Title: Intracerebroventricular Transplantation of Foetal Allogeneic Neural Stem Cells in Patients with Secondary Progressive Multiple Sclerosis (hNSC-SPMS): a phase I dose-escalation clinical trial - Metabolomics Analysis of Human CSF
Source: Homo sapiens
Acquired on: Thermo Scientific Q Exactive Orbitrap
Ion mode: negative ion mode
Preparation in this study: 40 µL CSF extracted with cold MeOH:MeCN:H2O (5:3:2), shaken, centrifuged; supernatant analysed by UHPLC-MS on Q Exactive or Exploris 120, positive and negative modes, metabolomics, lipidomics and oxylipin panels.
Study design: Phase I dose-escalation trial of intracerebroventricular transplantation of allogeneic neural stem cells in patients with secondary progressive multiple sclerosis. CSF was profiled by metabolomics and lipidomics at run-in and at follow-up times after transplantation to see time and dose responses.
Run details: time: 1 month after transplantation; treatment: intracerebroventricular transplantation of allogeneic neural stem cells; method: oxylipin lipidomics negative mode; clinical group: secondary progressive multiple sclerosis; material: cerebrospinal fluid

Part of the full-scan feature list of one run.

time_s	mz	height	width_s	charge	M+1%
209	123.0551	7.1e4	57	-	-
209	148.9176	3.6e4	10	-	-
209	130.9824	3.3e4	13	-	-
209	183.1131	2.6e4	19	-	-
209	291.1015	2.6e4	2	-	-
209	169.0860	2.2e4	31	-	-
209	147.9565	2.1e4	13	-	-
209	130.0497	2.1e4	28	-	-
209	178.9481	2.1e4	8	-	-
209	114.0740	2.0e4	4	-	-
209	498.0932	7.4e4	25	-	-
209	658.1579	4.3e4	57	-	-
209	285.1263	3.6e4	5	-	-
210	169.0973	3.3e4	57	-	-
210	136.8933	2.9e4	14	-	-
210	129.9745	2.2e4	15	-	-
210	138.0661	2.0e4	5	-	-
210	257.1394	1.9e4	12	-	-
210	118.9254	5.0e4	3	-	-
210	181.0975	3.9e4	18	-	-
210	199.9404	3.7e4	13	-	-
210	203.9402	2.0e4	2	-	-
211	187.1331	1.1e5	8	1	16
211	247.1697	6.7e4	3	-	-
211	374.0446	5.8e4	3	-	-
211	185.0421	3.1e4	5	-	-
211	171.0654	2.8e4	27	-	-
211	141.0545	2.7e4	10	-	-
211	356.2442	2.1e4	2	-	-
211	176.9611	2.0e4	5	-	-
211	270.2073	1.2e5	2	1	17
211	159.1016	3.9e4	27	-	-
211	168.1020	3.9e4	17	-	-
211	133.0395	3.6e4	18	-	-
211	179.0704	2.4e4	27	-	-
211	190.0105	2.1e4	9	-	-
211	206.9421	2.0e4	3	-	-
211	286.9695	1.9e4	6	-	-
211	318.2647	9.3e4	2	-	-
211	146.9222	8.4e4	16	-	-
